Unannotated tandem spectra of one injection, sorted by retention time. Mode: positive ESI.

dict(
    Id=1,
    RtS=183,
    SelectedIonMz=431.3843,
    peaks={431.3819: 100, 403.3580: 8, 395.3407: 11, 279.2274: 5, 244.2597: 11, 244.1908: 7, 228.1995: 8, 227.1985: 13, 226.1798: 6, 131.0893: 5}
)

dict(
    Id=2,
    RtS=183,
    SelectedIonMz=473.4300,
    peaks={473.4330: 100, 413.2757: 15, 305.1974: 19, 238.1179: 11, 219.1828: 22, 88.1141: 42, 88.0752: 7, 59.0630: 69}
)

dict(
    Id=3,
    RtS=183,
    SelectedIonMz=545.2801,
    peaks={545.2785: 92, 485.2158: 21, 435.1712: 100, 397.1838: 25, 379.1180: 18, 265.1821: 8, 229.0044: 50, 183.0403: 13, 165.0321: 8, 119.0870: 7}
)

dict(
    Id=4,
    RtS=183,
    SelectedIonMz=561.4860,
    peaks={561.4833: 100, 543.4940: 4, 525.4841: 7, 501.2643: 12, 488.1972: 4, 185.1386: 1, 59.0749: 1, 59.0634: 5}
)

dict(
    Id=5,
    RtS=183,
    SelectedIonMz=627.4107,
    peaks={627.4188: 100, 610.4048: 15, 567.4113: 5, 567.3676: 4, 567.2127: 9, 507.2475: 4, 434.3886: 6, 283.1087: 4, 219.1752: 95, 167.0723: 5}
)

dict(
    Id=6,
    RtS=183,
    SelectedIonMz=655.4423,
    peaks={638.3117: 100, 619.4298: 4, 582.2433: 25, 526.1846: 8, 525.1950: 3, 354.1827: 2, 59.0650: 3}
)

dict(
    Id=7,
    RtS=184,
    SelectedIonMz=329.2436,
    peaks={329.2431: 100, 270.1382: 1, 253.0061: 2, 252.9904: 3, 251.0047: 2, 197.0751: 1, 176.9904: 3, 174.9916: 7, 98.9847: 11}
)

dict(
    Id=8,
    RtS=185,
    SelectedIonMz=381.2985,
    peaks={381.2977: 100, 323.2293: 24, 321.2044: 4, 260.9614: 6, 183.1064: 1, 59.0618: 2}
)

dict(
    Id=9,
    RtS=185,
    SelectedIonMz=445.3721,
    peaks={445.3667: 100, 428.3109: 6, 427.2363: 4, 385.2462: 11, 325.2300: 36, 325.2065: 6, 324.2275: 18, 323.2245: 16, 311.2209: 12, 310.2142: 8}
)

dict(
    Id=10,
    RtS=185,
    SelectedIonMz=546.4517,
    peaks={546.4539: 23, 528.4837: 4, 487.2811: 100, 486.2938: 5, 341.3054: 11, 322.2408: 3, 296.2217: 2, 295.2209: 2, 146.9778: 6, 104.1070: 9}
)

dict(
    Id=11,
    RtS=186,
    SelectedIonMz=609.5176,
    peaks={592.4557: 30, 574.4856: 49, 574.4575: 15, 549.3557: 17, 489.3312: 23, 433.3688: 100, 325.2219: 35, 324.2285: 40, 323.2198: 22, 167.0698: 38}
)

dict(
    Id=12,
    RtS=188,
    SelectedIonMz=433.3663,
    peaks={433.3671: 100, 416.2577: 1, 416.2122: 13, 415.3884: 1, 415.3468: 5, 373.2911: 9, 367.2800: 6, 299.2532: 2, 135.0809: 2, 119.0854: 5}
)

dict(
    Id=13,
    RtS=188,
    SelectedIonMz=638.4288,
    peaks={638.4249: 100, 621.3126: 16, 620.2849: 6, 593.3724: 6, 593.3584: 3, 593.3463: 2, 582.2394: 7, 419.2492: 2, 363.1713: 4, 59.0641: 18}
)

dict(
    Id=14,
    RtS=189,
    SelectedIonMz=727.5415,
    peaks={727.5464: 9, 667.5184: 100, 607.4981: 13, 443.2683: 19, 383.2475: 7, 323.2258: 10, 309.2112: 14}
)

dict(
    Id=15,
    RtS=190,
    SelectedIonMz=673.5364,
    peaks={673.5337: 61, 613.5317: 2, 613.5003: 9, 389.2641: 8, 367.2823: 19, 329.2450: 100, 315.2324: 3}
)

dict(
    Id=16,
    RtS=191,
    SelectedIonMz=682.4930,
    peaks={682.4948: 100, 665.3259: 48, 664.4920: 15, 609.2687: 3, 608.4598: 9, 531.2382: 4, 430.2446: 5, 338.2007: 12, 327.2953: 8, 324.1886: 14}
)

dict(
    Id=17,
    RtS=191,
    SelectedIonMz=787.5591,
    peaks={787.5624: 57, 727.5461: 27, 667.5244: 8, 635.4881: 6, 503.1938: 4, 443.3586: 4, 443.2643: 100, 401.2614: 6, 383.2502: 9, 309.2124: 16}
)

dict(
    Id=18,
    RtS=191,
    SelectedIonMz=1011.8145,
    peaks={1011.8154: 100, 727.5474: 12, 667.5187: 92, 653.5029: 3, 635.4860: 3, 383.2461: 2, 309.2129: 5}
)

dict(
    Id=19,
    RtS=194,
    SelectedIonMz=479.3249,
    peaks={479.3263: 100, 461.4100: 1, 443.2833: 1, 419.2260: 5, 383.2914: 1, 323.2227: 2, 309.2105: 6, 89.1159: 2, 88.1137: 8, 59.0636: 24}
)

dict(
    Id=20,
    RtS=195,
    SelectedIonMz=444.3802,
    peaks={444.3805: 100, 399.2507: 7, 384.2534: 2, 383.2621: 2, 381.3786: 2, 324.2310: 14, 323.2296: 6, 310.2223: 4, 299.1516: 2, 59.0633: 51}
)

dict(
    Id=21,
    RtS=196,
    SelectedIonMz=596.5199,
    peaks={596.5243: 30, 579.4976: 50, 578.4860: 5, 561.4905: 100, 543.4792: 27, 543.4488: 4, 533.4931: 4, 533.4500: 6, 525.4602: 10, 321.2721: 4}
)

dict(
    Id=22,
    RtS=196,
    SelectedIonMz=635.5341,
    peaks={635.5389: 100, 599.4447: 2, 575.3968: 3, 355.2262: 4, 355.2143: 6, 337.2055: 2, 250.1807: 1, 151.1109: 1, 59.0810: 1, 59.0628: 10}
)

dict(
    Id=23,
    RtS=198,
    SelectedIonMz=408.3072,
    peaks={408.3100: 23, 391.2856: 55, 362.3040: 5, 279.1604: 9, 266.1724: 7, 250.1777: 22, 221.1759: 20, 167.0337: 13, 149.0235: 100, 81.0194: 3}
)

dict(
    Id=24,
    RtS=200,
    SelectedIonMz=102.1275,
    peaks={102.1297: 100, 74.0986: 7, 60.0846: 16, 60.0479: 96, 58.0682: 9}
)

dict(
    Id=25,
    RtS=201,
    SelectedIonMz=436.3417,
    peaks={436.3402: 100, 391.2840: 53, 391.2374: 2, 279.1638: 5, 279.1540: 3, 261.1584: 3, 261.1482: 5, 167.0323: 7, 149.0232: 59, 113.1344: 2}
)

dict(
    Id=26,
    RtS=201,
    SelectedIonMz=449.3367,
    peaks={449.3406: 100, 414.3370: 4, 284.9583: 2, 98.9810: 2, 59.0633: 75}
)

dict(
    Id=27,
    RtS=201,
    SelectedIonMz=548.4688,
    peaks={548.4723: 17, 531.4398: 22, 531.4028: 4, 531.2773: 100, 397.2009: 11, 279.2336: 5, 263.1248: 8, 251.2002: 6, 133.0666: 6, 119.0865: 28}
)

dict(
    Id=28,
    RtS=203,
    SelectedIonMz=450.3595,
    peaks={433.3563: 19, 433.1429: 14, 415.3551: 74, 415.3317: 16, 391.2803: 15, 377.0985: 12, 351.2032: 20, 349.2433: 26, 88.1121: 12, 59.0625: 100}
)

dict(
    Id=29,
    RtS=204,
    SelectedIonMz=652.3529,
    peaks={652.3544: 100, 565.2596: 1, 261.1123: 1, 88.1140: 20, 88.0778: 2}
)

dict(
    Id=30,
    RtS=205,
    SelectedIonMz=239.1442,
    peaks={239.1422: 100, 221.1501: 7, 197.1001: 12, 163.0730: 16, 155.0426: 8, 127.0494: 7, 105.0339: 16, 98.9766: 7, 84.0835: 17, 59.0551: 7}
)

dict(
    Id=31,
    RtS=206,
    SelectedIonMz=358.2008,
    peaks={358.1977: 14, 341.0953: 100, 256.9632: 35, 229.0369: 7, 196.9306: 4, 167.0867: 4, 165.0668: 3, 152.0615: 3, 149.0196: 5, 98.9778: 3}
)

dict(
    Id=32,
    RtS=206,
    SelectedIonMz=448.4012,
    peaks={431.3281: 100, 413.3210: 34, 413.2809: 23, 388.2567: 16, 365.1916: 11, 156.1418: 17, 147.0669: 3, 88.1110: 13}
)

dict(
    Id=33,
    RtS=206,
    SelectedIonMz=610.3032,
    peaks={610.3095: 100, 593.4954: 7, 565.2518: 55, 550.2759: 7, 509.2012: 7, 509.1809: 9, 453.1216: 9, 355.0738: 12, 281.0531: 3, 88.1123: 4}
)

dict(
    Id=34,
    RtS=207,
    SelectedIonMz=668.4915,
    peaks={668.4886: 100, 651.3618: 7, 651.3474: 3, 651.3228: 2, 627.1703: 2, 605.4729: 3, 595.2830: 5, 569.3906: 6, 119.0876: 2, 100.1122: 3}
)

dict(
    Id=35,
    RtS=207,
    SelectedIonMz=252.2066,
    peaks={252.2053: 100, 235.1681: 69, 210.1589: 31, 210.1282: 19, 179.1084: 9, 168.1095: 56, 149.0248: 16, 126.0650: 51, 123.0440: 12, 101.0538: 13}
)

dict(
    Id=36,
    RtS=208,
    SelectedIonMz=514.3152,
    peaks={514.3181: 100, 479.3237: 5, 453.2149: 2, 415.2012: 7, 335.3308: 8, 135.0793: 3, 119.0850: 7, 100.1179: 7, 100.1096: 13}
)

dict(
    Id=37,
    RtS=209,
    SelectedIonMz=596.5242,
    peaks={596.5209: 52, 579.4987: 48, 561.4878: 100, 560.4667: 4, 543.4788: 70, 533.4524: 7, 525.4700: 21, 515.4803: 6, 417.3779: 3, 279.2341: 6}
)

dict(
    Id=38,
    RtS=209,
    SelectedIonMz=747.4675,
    peaks={747.4714: 100, 730.4320: 29, 703.4723: 12, 703.4124: 27, 674.3683: 24, 618.3214: 90, 562.2527: 50, 506.1912: 46, 294.1081: 20, 184.0725: 15}
)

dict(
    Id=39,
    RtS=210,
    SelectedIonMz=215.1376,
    peaks={198.1279: 12, 173.1320: 26, 154.9770: 89, 131.9630: 14, 131.0774: 7, 114.9520: 6, 113.9513: 100, 112.9209: 4, 71.9435: 4, 69.9650: 11}
)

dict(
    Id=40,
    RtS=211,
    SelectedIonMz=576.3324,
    peaks={576.3349: 66, 559.4742: 5, 559.4485: 6, 531.2734: 100, 411.1698: 9, 397.2030: 13, 307.1187: 7, 243.1011: 6, 133.0657: 11, 119.0870: 22}
)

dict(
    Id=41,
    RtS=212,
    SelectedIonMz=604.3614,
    peaks={604.3568: 100, 587.3438: 10, 184.0716: 4, 74.1054: 5, 74.0979: 12}
)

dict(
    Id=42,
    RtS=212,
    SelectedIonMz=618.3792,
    peaks={618.3777: 100, 559.1880: 7, 559.1541: 8, 307.1151: 3, 133.0668: 2, 119.0810: 1, 88.1128: 23, 88.0740: 1}
)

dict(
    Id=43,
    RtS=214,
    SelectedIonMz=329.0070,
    peaks={329.0042: 100, 252.9965: 42, 251.0259: 2, 251.0007: 20, 176.9904: 25, 174.9906: 43, 98.9845: 95, 80.9729: 3}
)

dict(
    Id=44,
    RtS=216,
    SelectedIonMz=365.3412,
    peaks={330.2589: 15, 323.2016: 65, 282.1428: 13, 253.1897: 13, 244.9183: 41, 179.0828: 11, 125.0315: 13, 109.1026: 100, 67.0643: 10, 59.0678: 22}
)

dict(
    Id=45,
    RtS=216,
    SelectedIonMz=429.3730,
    peaks={429.3689: 100, 346.1930: 11, 165.0900: 85, 100.1116: 17, 88.1122: 5}
)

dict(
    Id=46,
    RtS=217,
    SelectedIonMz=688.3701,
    peaks={688.3666: 100, 671.3422: 80, 551.2838: 51, 549.2812: 7, 549.2561: 11, 511.2446: 14, 503.3076: 10, 431.2287: 35, 285.1753: 17, 105.0713: 14}
)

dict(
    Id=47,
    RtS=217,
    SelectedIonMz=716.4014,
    peaks={716.4020: 100, 675.2547: 18, 671.3474: 15, 617.1691: 7, 549.2712: 3, 431.2419: 9, 411.1997: 4, 405.1628: 3, 391.1896: 5, 249.1099: 3}
)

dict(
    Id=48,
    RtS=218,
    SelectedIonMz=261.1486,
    peaks={201.0361: 6, 201.0230: 9, 160.0352: 47, 159.0335: 14, 159.0014: 11, 141.0007: 10, 140.0024: 6, 139.0075: 3, 99.9808: 17, 98.9768: 100}
)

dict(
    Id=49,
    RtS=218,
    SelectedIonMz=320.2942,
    peaks={320.2940: 100, 303.2192: 6, 278.1469: 4, 237.1684: 5, 200.0621: 12, 178.0908: 4, 159.0305: 6, 158.9952: 3, 102.1271: 3, 88.1155: 3}
)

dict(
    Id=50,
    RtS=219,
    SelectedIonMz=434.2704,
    peaks={417.2369: 38, 417.1643: 100, 417.1509: 14, 416.3629: 14, 371.9348: 20, 361.1745: 87, 352.2276: 32, 305.1173: 51, 211.0751: 68, 120.0965: 19}
)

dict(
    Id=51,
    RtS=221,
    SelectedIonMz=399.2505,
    peaks={399.2473: 100, 338.9774: 24, 338.9591: 16, 299.1635: 21, 256.9709: 17, 256.9554: 3, 199.0857: 4, 199.0726: 12, 143.0158: 3, 59.0622: 3}
)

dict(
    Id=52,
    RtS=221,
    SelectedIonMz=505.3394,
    peaks={447.3718: 52, 338.2039: 57, 145.1054: 15, 115.0875: 18, 59.0636: 100}
)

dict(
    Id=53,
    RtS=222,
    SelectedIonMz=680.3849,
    peaks={680.3840: 100, 635.3256: 94, 620.4075: 5, 579.2618: 22, 523.2199: 5, 523.1937: 14, 467.1483: 12, 279.1166: 3, 219.1743: 10, 163.1159: 3}
)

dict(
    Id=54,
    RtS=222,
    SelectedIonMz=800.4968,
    peaks={800.5016: 100, 782.5536: 2, 740.3966: 2, 740.3659: 2, 740.3371: 3, 392.2850: 5, 391.2932: 2, 184.0697: 2, 100.1132: 1, 59.0642: 8}
)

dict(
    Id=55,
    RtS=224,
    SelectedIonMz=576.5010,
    peaks={576.4954: 100, 559.4702: 98, 559.3903: 6, 541.4619: 22, 531.2740: 17, 523.4434: 8, 447.3542: 3, 417.3734: 5, 279.2323: 42, 119.0859: 3}
)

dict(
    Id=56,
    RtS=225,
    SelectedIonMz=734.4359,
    peaks={734.4354: 23, 674.3694: 3, 674.2266: 23, 674.1861: 8, 635.3336: 6, 630.2510: 3, 616.1744: 100, 391.2969: 2, 327.0836: 3, 184.0701: 3}
)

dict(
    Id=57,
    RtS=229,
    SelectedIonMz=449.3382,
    peaks={449.3389: 100, 366.2163: 2, 366.1758: 2, 59.0630: 73}
)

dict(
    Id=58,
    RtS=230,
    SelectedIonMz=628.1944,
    peaks={628.1942: 62, 593.1611: 8, 445.1209: 25, 429.0853: 14, 371.1008: 100, 355.0699: 100, 341.0195: 14, 281.0506: 17, 266.9994: 20, 223.0641: 23}
)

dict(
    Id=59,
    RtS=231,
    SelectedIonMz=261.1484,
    peaks={201.0639: 19, 201.0243: 13, 160.0364: 28, 160.0004: 7, 159.0338: 22, 158.9969: 20, 141.0041: 31, 140.0030: 27, 99.9801: 13, 98.9767: 100}
)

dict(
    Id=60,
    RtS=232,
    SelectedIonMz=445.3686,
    peaks={445.3649: 73, 429.0914: 24, 427.3591: 37, 404.1351: 100, 341.0154: 12, 280.9622: 11, 236.9639: 5, 236.9411: 7, 165.0899: 8, 147.0193: 5}
)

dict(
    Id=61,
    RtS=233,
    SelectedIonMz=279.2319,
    peaks={279.2332: 13, 219.0925: 16, 219.0560: 21, 219.0168: 5, 205.0824: 7, 201.0472: 38, 159.0323: 71, 158.9958: 50, 149.0237: 63, 98.9758: 100}
)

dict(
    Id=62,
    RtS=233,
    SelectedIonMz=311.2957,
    peaks={311.2928: 100, 294.2136: 6, 294.1680: 30, 239.2397: 47, 226.1585: 5, 225.1592: 14, 184.1144: 10, 137.0977: 6, 119.0799: 8, 95.0839: 16}
)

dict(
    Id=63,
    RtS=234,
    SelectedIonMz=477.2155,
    peaks={477.2156: 55, 435.1701: 100, 417.1548: 21, 379.1117: 15, 361.1020: 10, 229.0007: 52, 183.0416: 25, 165.0291: 14, 147.0193: 8, 117.0075: 8}
)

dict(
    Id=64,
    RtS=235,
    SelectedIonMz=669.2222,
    peaks={669.2169: 100, 616.1773: 36, 596.3718: 4, 319.2166: 2, 237.1679: 4, 219.1835: 4, 219.1716: 9, 59.0652: 20}
)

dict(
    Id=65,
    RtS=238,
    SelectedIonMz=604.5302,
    peaks={546.3781: 27, 484.2746: 75, 413.2696: 100, 413.2468: 58, 325.2120: 31, 324.2076: 95, 214.1531: 94, 213.1371: 50, 197.1298: 24, 174.0623: 30}
)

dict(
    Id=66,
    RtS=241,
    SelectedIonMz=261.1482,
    peaks={201.0743: 17, 201.0613: 19, 160.0345: 18, 159.9989: 21, 159.0314: 27, 159.0002: 20, 141.0051: 26, 140.9640: 11, 99.9759: 17, 98.9774: 100}
)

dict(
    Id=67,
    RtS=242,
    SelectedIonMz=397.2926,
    peaks={397.2934: 100, 337.2406: 9, 285.1621: 20, 173.0435: 8, 155.0334: 20, 137.1551: 1}
)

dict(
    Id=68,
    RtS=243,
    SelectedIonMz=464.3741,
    peaks={464.3756: 95, 447.3491: 2, 391.2764: 4, 357.0861: 9, 355.0709: 18, 344.0000: 3, 281.0529: 12, 266.9965: 3, 88.1107: 2, 74.0978: 100}
)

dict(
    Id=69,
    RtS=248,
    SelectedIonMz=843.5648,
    peaks={843.5723: 100, 825.5849: 20, 807.5690: 15, 783.4250: 2, 783.3872: 1, 675.4510: 2, 452.3783: 3, 184.0743: 6, 116.1090: 2, 100.1130: 2}
)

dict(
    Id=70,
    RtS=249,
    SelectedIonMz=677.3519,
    peaks={677.3472: 81, 619.3855: 2, 617.4428: 4, 617.2920: 3, 617.1793: 100, 616.1808: 14, 615.2125: 2, 592.2846: 3, 558.1697: 5, 59.0619: 6}
)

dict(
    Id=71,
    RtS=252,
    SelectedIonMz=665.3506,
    peaks={665.3505: 100, 620.3076: 5, 603.4269: 6, 545.2574: 5, 411.1815: 8, 279.1275: 7, 237.1641: 18, 235.1528: 4, 133.0655: 16, 119.0853: 13}
)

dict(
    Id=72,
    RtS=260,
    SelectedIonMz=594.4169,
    peaks={577.4711: 12, 577.3851: 100, 559.4719: 40, 487.0551: 38, 457.0030: 25, 428.9766: 30, 427.2796: 16, 419.3601: 13, 279.2310: 21, 119.0867: 32}
)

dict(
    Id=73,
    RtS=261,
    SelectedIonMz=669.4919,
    peaks={669.4910: 100, 610.4171: 18, 609.4103: 1, 606.4468: 2, 486.4308: 12, 476.4357: 1, 279.0914: 1, 219.1662: 1, 59.0621: 2}
)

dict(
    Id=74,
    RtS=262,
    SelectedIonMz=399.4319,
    peaks={399.4340: 13, 381.3130: 58, 312.3277: 11, 299.1612: 100, 199.0740: 50, 178.1079: 11, 143.0138: 25, 102.1257: 9, 101.0958: 18, 88.1137: 65}
)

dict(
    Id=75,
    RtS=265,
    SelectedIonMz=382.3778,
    peaks={365.2700: 96, 365.1823: 11, 197.0514: 31, 138.0853: 7, 127.0907: 25, 88.1160: 37, 59.0627: 100}
)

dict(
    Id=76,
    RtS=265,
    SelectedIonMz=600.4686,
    peaks={600.4772: 100, 583.5167: 8, 415.2539: 90, 414.2787: 4, 262.9919: 17, 262.9857: 6, 177.1168: 4, 141.0172: 4, 133.1039: 6, 133.0866: 24}
)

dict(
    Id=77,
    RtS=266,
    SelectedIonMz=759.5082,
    peaks={759.5161: 64, 742.4783: 7, 742.4443: 5, 699.3830: 14, 655.4033: 7, 655.3796: 10, 219.1732: 100, 185.0756: 6, 184.0732: 51, 177.1325: 9}
)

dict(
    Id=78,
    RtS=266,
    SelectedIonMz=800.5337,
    peaks={782.5678: 100, 184.0737: 18}
)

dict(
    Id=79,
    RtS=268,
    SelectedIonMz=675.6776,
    peaks={675.6759: 33, 338.3417: 100, 321.3153: 12, 303.3041: 5, 186.0773: 6, 185.0762: 11, 184.0730: 39}
)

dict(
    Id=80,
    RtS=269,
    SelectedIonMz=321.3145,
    peaks={321.3191: 100, 303.3049: 26, 238.1680: 7, 238.1526: 28, 200.9711: 28, 195.0556: 6, 156.9710: 8, 149.0281: 3, 100.1165: 6, 85.1031: 4}
)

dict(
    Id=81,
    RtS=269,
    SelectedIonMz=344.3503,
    peaks={344.3501: 100, 327.2018: 12, 327.0789: 91, 327.0085: 25, 251.0476: 6, 251.0013: 10, 233.0308: 7, 215.0297: 9, 174.9912: 8, 98.9847: 12}
)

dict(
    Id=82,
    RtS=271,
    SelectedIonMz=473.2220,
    peaks={473.2236: 47, 417.1605: 100, 361.0981: 13, 305.0344: 6, 229.0027: 5, 210.9920: 4, 165.0309: 6, 147.1172: 4, 147.0207: 15, 117.0107: 2}
)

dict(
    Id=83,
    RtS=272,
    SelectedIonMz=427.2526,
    peaks={427.2516: 100, 344.9807: 4, 329.1454: 7, 262.8726: 4, 261.0884: 5, 247.0721: 2, 247.0625: 7, 178.9999: 31, 164.9869: 14, 100.1126: 3}
)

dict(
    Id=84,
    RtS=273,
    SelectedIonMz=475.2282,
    peaks={475.2293: 61, 419.1661: 100, 418.1631: 28, 417.1611: 7, 363.1024: 8, 362.1019: 5, 279.1160: 3, 165.0323: 3, 148.0244: 4, 147.0197: 7}
)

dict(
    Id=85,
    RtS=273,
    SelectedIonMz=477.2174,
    peaks={477.2185: 7, 417.1610: 100, 361.0981: 41, 335.1779: 62, 305.0355: 17, 279.1154: 31, 271.2069: 21, 223.0525: 18, 215.1431: 13, 213.1643: 5}
)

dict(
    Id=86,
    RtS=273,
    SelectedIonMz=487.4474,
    peaks={487.4446: 100, 469.3625: 32, 427.2615: 22, 349.2637: 13, 321.1566: 3, 173.1334: 2, 171.1150: 7, 97.0734: 7, 89.1181: 3, 59.0616: 30}
)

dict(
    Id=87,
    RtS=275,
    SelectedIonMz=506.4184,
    peaks={506.4204: 100, 489.2188: 72, 433.1559: 50, 418.1611: 2, 377.0887: 63, 321.0307: 34, 175.0104: 2, 147.0219: 9, 88.1132: 60, 88.0812: 9}
)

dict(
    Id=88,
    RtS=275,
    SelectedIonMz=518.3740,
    peaks={518.3763: 72, 473.3205: 100, 459.2603: 26, 417.2583: 95, 417.1618: 54, 361.1941: 92, 305.1297: 14, 249.0703: 10, 102.0917: 15, 100.1135: 34}
)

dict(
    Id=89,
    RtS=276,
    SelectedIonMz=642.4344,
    peaks={642.4366: 46, 625.4156: 68, 625.3246: 100, 513.2060: 7, 512.1915: 11, 505.3554: 43, 487.3447: 18, 385.2964: 36, 239.2397: 9, 119.0851: 15}
)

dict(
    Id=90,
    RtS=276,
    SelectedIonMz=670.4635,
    peaks={670.4700: 100, 629.3299: 9, 625.4061: 8, 625.3434: 9, 625.3228: 28, 505.3562: 22, 487.3465: 9, 385.2923: 11, 239.2389: 6, 119.0874: 3}
)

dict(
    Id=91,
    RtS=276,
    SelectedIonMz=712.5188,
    peaks={712.5170: 73, 695.4955: 9, 694.3690: 100, 643.2947: 38, 624.3156: 10, 621.3116: 49, 565.2453: 10, 453.1221: 5, 89.1175: 11, 88.1136: 22}
)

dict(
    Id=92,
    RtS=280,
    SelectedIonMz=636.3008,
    peaks={636.3007: 15, 621.3348: 7, 621.3068: 100, 619.2832: 21, 565.2498: 39, 509.1842: 21, 509.1490: 9, 265.0984: 2}
)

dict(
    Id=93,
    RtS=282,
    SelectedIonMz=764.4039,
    peaks={764.4118: 9, 704.3067: 9, 663.3229: 14, 621.3110: 100, 579.5374: 2, 565.2487: 13, 509.1866: 10, 335.1794: 2, 144.1574: 9, 143.1549: 31}
)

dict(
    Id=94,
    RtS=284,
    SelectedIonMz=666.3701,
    peaks={666.3679: 85, 621.3103: 100, 565.2469: 9, 509.1852: 12, 453.1230: 3, 433.1545: 3, 335.1778: 2}
)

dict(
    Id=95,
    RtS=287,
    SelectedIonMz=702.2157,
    peaks={702.2159: 100, 667.1782: 15, 445.1195: 31, 429.0909: 37, 371.1034: 55, 355.0707: 59, 341.0185: 27, 281.0522: 17, 266.9998: 15, 223.0639: 15}
)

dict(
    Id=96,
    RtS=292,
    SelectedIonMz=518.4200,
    peaks={518.4219: 100, 483.3376: 1, 459.2455: 6, 458.3034: 3, 419.3165: 3, 280.1851: 2, 221.1582: 2, 219.1853: 2, 100.1127: 45, 83.0884: 4}
)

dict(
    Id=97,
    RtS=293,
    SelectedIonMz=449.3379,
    peaks={449.3354: 100, 431.3287: 1, 419.3204: 2, 366.2455: 1, 59.0637: 57}
)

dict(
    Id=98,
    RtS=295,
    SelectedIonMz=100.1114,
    peaks={100.1147: 96, 83.0879: 86, 55.0575: 100, 53.0404: 3}
)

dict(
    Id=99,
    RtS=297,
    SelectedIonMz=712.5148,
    peaks={712.5178: 100, 695.5056: 4, 694.3745: 1, 694.3515: 5, 627.4535: 3, 184.0747: 3, 88.1124: 12}
)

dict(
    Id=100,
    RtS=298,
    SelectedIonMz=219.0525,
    peaks={219.0534: 7, 159.0399: 9, 159.0278: 18, 158.9934: 28, 116.9888: 5, 98.9759: 100, 54.9968: 8, 54.9876: 6}
)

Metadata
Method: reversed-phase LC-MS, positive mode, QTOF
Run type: pooled QC
Title: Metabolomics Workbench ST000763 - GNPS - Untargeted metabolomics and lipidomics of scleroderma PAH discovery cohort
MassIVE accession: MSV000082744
